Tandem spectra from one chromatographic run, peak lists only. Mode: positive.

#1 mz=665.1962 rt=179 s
MZ | 58.927 | 84.942 | 103.872 | 184.076 | 323.103 | 333.062 | 334.070 | 355.048 | 355.132 | 555.557
RelativeIntensity | 25 | 29 | 30 | 179 | 76 | 999 | 172 | 72 | 39 | 33

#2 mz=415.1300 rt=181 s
MZ | 59.904 | 170.027 | 183.159 | 185.099 | 226.089 | 272.324 | 299.139 | 347.861 | 375.855 | 393.868 | 415.126
RelativeIntensity | 24 | 269 | 31 | 36 | 347 | 34 | 47 | 69 | 103 | 45 | 999

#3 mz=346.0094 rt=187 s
MZ | 70.066 | 90.948 | 99.092 | 101.024 | 112.099 | 113.104 | 114.973 | 116.952 | 130.967 | 159.971 | 172.031 | 174.011 | 186.047 | 202.109 | 212.027 | 215.118 | 216.124 | 217.030 | 230.000 | 230.037 | 243.008 | 258.034 | 269.132 | 302.023 | 303.025 | 315.134 | 329.151 | 346.014
RelativeIntensity | 42 | 39 | 49 | 91 | 735 | 49 | 35 | 53 | 39 | 46 | 134 | 54 | 48 | 38 | 41 | 999 | 49 | 121 | 47 | 38 | 42 | 41 | 100 | 277 | 42 | 178 | 34 | 43

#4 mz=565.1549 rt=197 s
MZ | 76.094 | 85.029 | 104.108 | 184.076 | 262.255 | 264.270 | 305.198 | 374.106 | 389.123 | 390.133 | 492.599
RelativeIntensity | 41 | 62 | 43 | 57 | 106 | 85 | 52 | 64 | 999 | 178 | 54

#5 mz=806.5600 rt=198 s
MZ | 86.096 | 125.001 | 146.982 | 184.073 | 185.078
RelativeIntensity | 170 | 25 | 121 | 999 | 30

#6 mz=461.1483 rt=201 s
MZ | 112.992 | 131.003 | 149.014 | 207.035 | 225.046 | 285.083 | 303.094 | 341.106 | 342.114 | 415.091 | 415.142 | 416.146 | 417.152
RelativeIntensity | 60 | 79 | 61 | 21 | 31 | 29 | 22 | 318 | 65 | 41 | 999 | 297 | 21

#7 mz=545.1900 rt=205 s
MZ | 86.926 | 89.060 | 184.076 | 197.081 | 236.024 | 274.027 | 545.189
RelativeIntensity | 54 | 130 | 76 | 604 | 74 | 72 | 999

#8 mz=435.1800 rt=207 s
MZ | 86.097 | 87.045 | 89.060 | 97.065 | 101.061 | 139.972 | 149.024 | 164.072 | 168.008 | 170.951 | 202.109 | 307.212 | 399.200 | 435.175
RelativeIntensity | 43 | 50 | 44 | 35 | 45 | 35 | 73 | 46 | 33 | 44 | 43 | 36 | 50 | 999

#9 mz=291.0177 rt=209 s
MZ | 55.935 | 86.061 | 105.070 | 114.056 | 132.065 | 133.065 | 134.070 | 160.060 | 171.100 | 178.981 | 183.012 | 194.003 | 198.000 | 206.028 | 210.000 | 223.979 | 224.016 | 224.041 | 225.045 | 228.011 | 243.056 | 268.002 | 269.008 | 286.012
RelativeIntensity | 211 | 22 | 24 | 70 | 320 | 999 | 80 | 578 | 23 | 20 | 124 | 121 | 21 | 23 | 118 | 66 | 111 | 73 | 90 | 114 | 27 | 348 | 34 | 140

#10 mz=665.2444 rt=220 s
MZ | 101.024 | 146.061 | 160.077 | 162.057 | 184.076 | 187.089 | 188.071 | 189.074 | 189.103 | 205.080 | 205.100 | 215.084 | 232.087 | 233.091 | 234.098 | 269.091 | 269.133 | 291.101 | 297.091 | 297.124 | 302.926 | 315.101 | 315.138 | 316.105 | 316.142 | 333.107 | 341.117 | 443.151
RelativeIntensity | 103 | 23 | 74 | 115 | 81 | 105 | 999 | 150 | 22 | 21 | 102 | 71 | 127 | 433 | 42 | 190 | 22 | 85 | 67 | 32 | 23 | 699 | 930 | 105 | 172 | 205 | 38 | 76

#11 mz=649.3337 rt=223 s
MZ | 84.081 | 85.085 | 130.089 | 156.102 | 157.106 | 173.131 | 184.062 | 184.077 | 219.134 | 220.140 | 262.257 | 264.268 | 282.283 | 299.142 | 462.807 | 593.402
RelativeIntensity | 372 | 27 | 32 | 951 | 58 | 124 | 36 | 173 | 999 | 142 | 159 | 296 | 35 | 66 | 41 | 43

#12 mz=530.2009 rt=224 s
MZ | 56.966 | 136.923 | 154.932 | 172.943 | 190.953 | 195.959 | 213.969 | 327.162 | 345.173 | 363.184 | 407.119 | 408.122 | 425.130 | 426.132 | 443.141 | 444.144 | 445.140 | 448.147 | 461.161 | 466.157 | 484.166
RelativeIntensity | 35 | 26 | 95 | 385 | 303 | 276 | 230 | 58 | 74 | 66 | 124 | 35 | 339 | 85 | 999 | 278 | 59 | 30 | 27 | 55 | 36

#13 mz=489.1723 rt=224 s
MZ | 56.897 | 56.966 | 81.071 | 89.060 | 123.043 | 123.118 | 125.854 | 154.933 | 172.943 | 190.955 | 195.962 | 213.971 | 321.850 | 327.166 | 345.179 | 363.188 | 407.128 | 425.130 | 426.139 | 443.142 | 444.142
RelativeIntensity | 28 | 48 | 43 | 61 | 50 | 42 | 32 | 42 | 281 | 138 | 136 | 81 | 37 | 69 | 168 | 54 | 147 | 416 | 52 | 999 | 288

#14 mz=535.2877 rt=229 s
MZ | 89.061 | 128.933 | 133.087 | 199.023 | 251.185 | 257.232 | 280.264 | 281.191 | 359.255 | 360.259 | 368.089
RelativeIntensity | 111 | 26 | 32 | 47 | 23 | 24 | 26 | 23 | 999 | 315 | 28

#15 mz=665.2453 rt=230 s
MZ | 101.024 | 162.057 | 172.077 | 184.075 | 187.089 | 188.071 | 189.077 | 189.104 | 205.101 | 215.083 | 229.100 | 232.087 | 233.091 | 269.096 | 291.101 | 297.089 | 315.063 | 315.101 | 315.138 | 316.105 | 316.143 | 333.108 | 341.118 | 443.144 | 444.153 | 511.201 | 512.211 | 529.218
RelativeIntensity | 137 | 153 | 116 | 96 | 182 | 866 | 66 | 58 | 216 | 122 | 134 | 127 | 429 | 148 | 65 | 59 | 68 | 999 | 870 | 225 | 192 | 209 | 124 | 274 | 66 | 256 | 59 | 160

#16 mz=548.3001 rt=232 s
MZ | 67.055 | 76.040 | 86.097 | 104.108 | 105.112 | 133.101 | 135.118 | 149.134 | 150.940 | 158.082 | 159.118 | 175.149 | 184.073 | 185.079 | 201.165 | 202.110 | 215.183 | 216.080 | 276.754 | 339.270 | 340.277 | 411.861 | 414.300 | 415.302 | 447.356
RelativeIntensity | 28 | 100 | 48 | 27 | 26 | 24 | 30 | 51 | 22 | 43 | 28 | 43 | 999 | 32 | 45 | 24 | 26 | 26 | 25 | 57 | 44 | 27 | 392 | 180 | 29

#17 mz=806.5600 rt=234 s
MZ | 86.097 | 125.001 | 146.982 | 184.073 | 185.079
RelativeIntensity | 212 | 34 | 147 | 999 | 32

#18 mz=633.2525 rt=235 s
MZ | 56.914 | 60.045 | 70.066 | 84.045 | 84.082 | 86.097 | 89.061 | 120.082 | 129.104 | 133.088 | 137.971 | 189.106 | 264.270 | 299.138 | 300.147 | 333.195 | 344.146 | 427.158
RelativeIntensity | 22 | 51 | 42 | 28 | 122 | 114 | 130 | 121 | 119 | 38 | 36 | 29 | 42 | 999 | 216 | 34 | 30 | 127

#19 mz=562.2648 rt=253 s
MZ | 72.048 | 95.086 | 154.933 | 172.945 | 189.141 | 190.811 | 190.953 | 195.959 | 213.969 | 298.115 | 392.736 | 439.186 | 457.195 | 475.203 | 476.216
RelativeIntensity | 65 | 78 | 132 | 999 | 64 | 78 | 700 | 641 | 630 | 61 | 68 | 111 | 183 | 426 | 139

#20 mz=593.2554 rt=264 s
MZ | 124.076 | 180.080 | 180.102 | 181.105 | 184.076 | 303.169 | 304.172 | 343.164 | 344.171 | 454.264 | 468.251 | 472.274 | 552.229
RelativeIntensity | 97 | 31 | 999 | 112 | 27 | 374 | 96 | 36 | 41 | 44 | 34 | 61 | 35

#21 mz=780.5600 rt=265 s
MZ | 67.055 | 86.096 | 146.982 | 184.073 | 597.492
RelativeIntensity | 27 | 211 | 269 | 999 | 23

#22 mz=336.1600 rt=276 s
MZ | 81.070 | 93.070 | 95.086 | 121.922 | 123.118 | 124.112 | 136.052 | 137.057 | 138.050 | 145.179 | 163.041 | 242.142 | 336.162
RelativeIntensity | 47 | 21 | 39 | 20 | 138 | 394 | 999 | 36 | 180 | 23 | 116 | 43 | 125

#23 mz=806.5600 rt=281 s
MZ | 84.081 | 84.974 | 86.096 | 95.085 | 120.082 | 125.001 | 146.982 | 184.073 | 185.078 | 520.725 | 623.511 | 656.369 | 657.675 | 725.642 | 734.673 | 765.635
RelativeIntensity | 23 | 20 | 275 | 26 | 26 | 29 | 277 | 999 | 29 | 23 | 88 | 21 | 21 | 22 | 27 | 24

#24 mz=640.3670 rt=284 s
MZ | 82.901 | 95.086 | 145.102 | 147.118 | 159.118 | 161.134 | 173.134 | 184.075 | 244.742 | 255.210 | 256.215 | 273.221 | 274.227 | 447.312 | 449.262 | 531.098 | 623.351
RelativeIntensity | 35 | 49 | 66 | 81 | 59 | 48 | 49 | 101 | 36 | 999 | 240 | 306 | 65 | 39 | 68 | 36 | 56

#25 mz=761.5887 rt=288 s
MZ | 60.081 | 86.096 | 125.000 | 184.073 | 185.077 | 186.078
RelativeIntensity | 27 | 112 | 47 | 999 | 148 | 57

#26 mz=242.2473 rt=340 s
MZ | 55.055 | 56.050 | 57.070 | 67.055 | 69.070 | 70.065 | 71.086 | 81.070 | 83.086 | 84.081 | 85.085 | 85.101 | 95.086 | 97.101 | 98.097 | 107.086 | 109.102 | 111.118 | 135.118 | 142.159 | 163.150 | 179.101 | 184.208 | 186.223 | 197.193 | 224.240 | 226.184 | 242.251
RelativeIntensity | 77 | 7 | 102 | 24 | 124 | 92 | 82 | 44 | 95 | 130 | 6 | 40 | 22 | 77 | 26 | 7 | 12 | 8 | 6 | 50 | 13 | 6 | 8 | 11 | 8 | 33 | 23 | 999

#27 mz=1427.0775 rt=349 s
MZ | 57.070 | 71.086 | 81.071 | 86.096 | 93.070 | 95.086 | 146.982 | 184.073 | 341.310 | 649.514 | 650.531 | 773.518 | 832.580 | 833.602
RelativeIntensity | 27 | 45 | 36 | 480 | 27 | 48 | 999 | 113 | 33 | 166 | 51 | 49 | 97 | 49

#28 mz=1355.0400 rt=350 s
MZ | 86.096 | 125.001 | 146.982 | 184.073 | 185.077 | 597.495 | 760.600
RelativeIntensity | 171 | 21 | 235 | 999 | 58 | 21 | 24

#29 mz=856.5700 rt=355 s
MZ | 71.086 | 81.071 | 86.096 | 95.086 | 108.907 | 125.000 | 146.982 | 167.875 | 184.073 | 185.079 | 215.193 | 231.132 | 496.132 | 559.572 | 565.513 | 673.521 | 674.533 | 675.543 | 843.829
RelativeIntensity | 33 | 22 | 504 | 26 | 24 | 28 | 577 | 27 | 999 | 51 | 28 | 25 | 26 | 32 | 32 | 35 | 41 | 46 | 28

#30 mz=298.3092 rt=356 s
MZ | 55.055 | 57.070 | 67.055 | 69.070 | 71.086 | 81.070 | 83.085 | 85.101 | 93.071 | 95.085 | 97.101 | 107.085 | 109.101 | 111.117 | 119.085 | 121.101 | 123.117 | 133.101 | 135.118 | 141.127 | 147.117 | 149.134 | 155.143 | 161.134 | 175.150 | 245.226 | 263.236 | 281.251
RelativeIntensity | 321 | 948 | 432 | 827 | 999 | 977 | 773 | 342 | 182 | 943 | 818 | 223 | 545 | 332 | 223 | 238 | 442 | 353 | 184 | 268 | 287 | 170 | 384 | 210 | 165 | 371 | 348 | 160

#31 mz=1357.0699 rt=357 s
MZ | 86.096 | 125.000 | 146.982 | 184.073 | 185.077
RelativeIntensity | 111 | 23 | 109 | 999 | 61

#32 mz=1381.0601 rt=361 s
MZ | 57.071 | 86.096 | 95.086 | 146.982 | 184.073 | 185.079 | 599.508 | 600.513 | 782.580
RelativeIntensity | 26 | 313 | 26 | 631 | 999 | 64 | 30 | 22 | 25

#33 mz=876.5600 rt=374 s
MZ | 67.055 | 81.070 | 86.096 | 125.001 | 146.982 | 184.073 | 625.524 | 808.595
RelativeIntensity | 39 | 41 | 242 | 22 | 431 | 999 | 21 | 47

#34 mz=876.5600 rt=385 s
MZ | 57.071 | 67.055 | 81.071 | 86.096 | 95.086 | 109.102 | 125.001 | 146.982 | 184.073 | 625.516 | 626.527 | 749.525 | 808.597 | 809.597
RelativeIntensity | 46 | 26 | 46 | 383 | 48 | 36 | 26 | 733 | 999 | 79 | 25 | 50 | 62 | 22

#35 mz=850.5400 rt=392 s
MZ | 57.071 | 83.086 | 86.096 | 87.100 | 95.086 | 109.103 | 125.001 | 146.982 | 184.073 | 185.079 | 577.532 | 599.514 | 723.505 | 782.583
RelativeIntensity | 31 | 25 | 445 | 25 | 48 | 28 | 22 | 732 | 999 | 26 | 25 | 31 | 30 | 76

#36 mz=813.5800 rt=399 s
MZ | 86.096 | 125.000 | 146.982 | 184.073 | 185.077 | 186.078
RelativeIntensity | 120 | 46 | 28 | 999 | 135 | 56

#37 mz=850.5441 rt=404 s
MZ | 57.071 | 86.096 | 95.086 | 125.001 | 146.982 | 184.073 | 185.079 | 599.513 | 600.511 | 723.508 | 782.579 | 783.575
RelativeIntensity | 20 | 396 | 29 | 27 | 705 | 999 | 59 | 58 | 50 | 47 | 65 | 45

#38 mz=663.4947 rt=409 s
MZ | 149.136 | 160.914 | 184.074 | 240.290 | 276.000 | 278.286 | 289.161 | 620.389 | 663.495
RelativeIntensity | 45 | 42 | 337 | 44 | 41 | 52 | 50 | 50 | 999

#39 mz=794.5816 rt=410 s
MZ | 60.081 | 81.070 | 86.096 | 95.085 | 125.000 | 146.982 | 184.073 | 185.077 | 611.500
RelativeIntensity | 22 | 21 | 195 | 22 | 43 | 215 | 999 | 46 | 28

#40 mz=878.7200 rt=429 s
MZ | 60.082 | 86.096 | 125.000 | 146.982 | 184.051 | 184.073 | 185.077
RelativeIntensity | 22 | 139 | 52 | 114 | 36 | 999 | 53

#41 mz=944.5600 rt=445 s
MZ | 56.064 | 57.071 | 67.055 | 71.086 | 81.070 | 86.096 | 95.086 | 146.982 | 184.075 | 244.204 | 367.327 | 619.727 | 624.944 | 625.531 | 626.532 | 808.586 | 909.809 | 915.881
RelativeIntensity | 24 | 41 | 36 | 32 | 48 | 406 | 50 | 999 | 50 | 24 | 29 | 33 | 26 | 122 | 47 | 35 | 36 | 34

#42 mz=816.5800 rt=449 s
MZ | 55.055 | 57.070 | 60.081 | 69.070 | 71.086 | 81.071 | 83.086 | 85.101 | 86.096 | 97.101 | 125.000 | 146.982 | 184.073 | 185.077 | 186.081 | 633.532 | 757.514
RelativeIntensity | 25 | 46 | 26 | 46 | 41 | 21 | 41 | 25 | 294 | 34 | 37 | 271 | 999 | 85 | 22 | 22 | 36

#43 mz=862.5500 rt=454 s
MZ | 57.071 | 60.081 | 81.071 | 86.096 | 95.086 | 104.108 | 109.103 | 146.982 | 155.968 | 184.073 | 185.079 | 611.509 | 678.493
RelativeIntensity | 35 | 28 | 42 | 482 | 101 | 63 | 27 | 855 | 25 | 999 | 51 | 39 | 33

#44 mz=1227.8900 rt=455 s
MZ | 62.063 | 67.055 | 71.074 | 81.071 | 85.102 | 86.096 | 95.086 | 128.983 | 146.982 | 183.826 | 184.074 | 185.080 | 198.090 | 327.403 | 488.000 | 557.188 | 1015.033 | 1183.539
RelativeIntensity | 32 | 37 | 47 | 28 | 27 | 530 | 49 | 29 | 999 | 31 | 604 | 38 | 33 | 31 | 35 | 33 | 33 | 35

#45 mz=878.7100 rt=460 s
MZ | 60.081 | 86.096 | 125.000 | 146.982 | 184.073 | 185.077
RelativeIntensity | 23 | 182 | 44 | 157 | 999 | 52

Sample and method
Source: Homo sapiens
MS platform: Q Exactive
Study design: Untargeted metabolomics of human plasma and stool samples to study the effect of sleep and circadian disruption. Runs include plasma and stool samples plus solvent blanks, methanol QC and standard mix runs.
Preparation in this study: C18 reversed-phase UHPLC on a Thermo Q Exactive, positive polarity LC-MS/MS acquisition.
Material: blood plasma
Method: C18 RP-UHPLC, positive mode, Q Exactive
Project: ONR HumanStudy
Tags: Sleep
MassIVE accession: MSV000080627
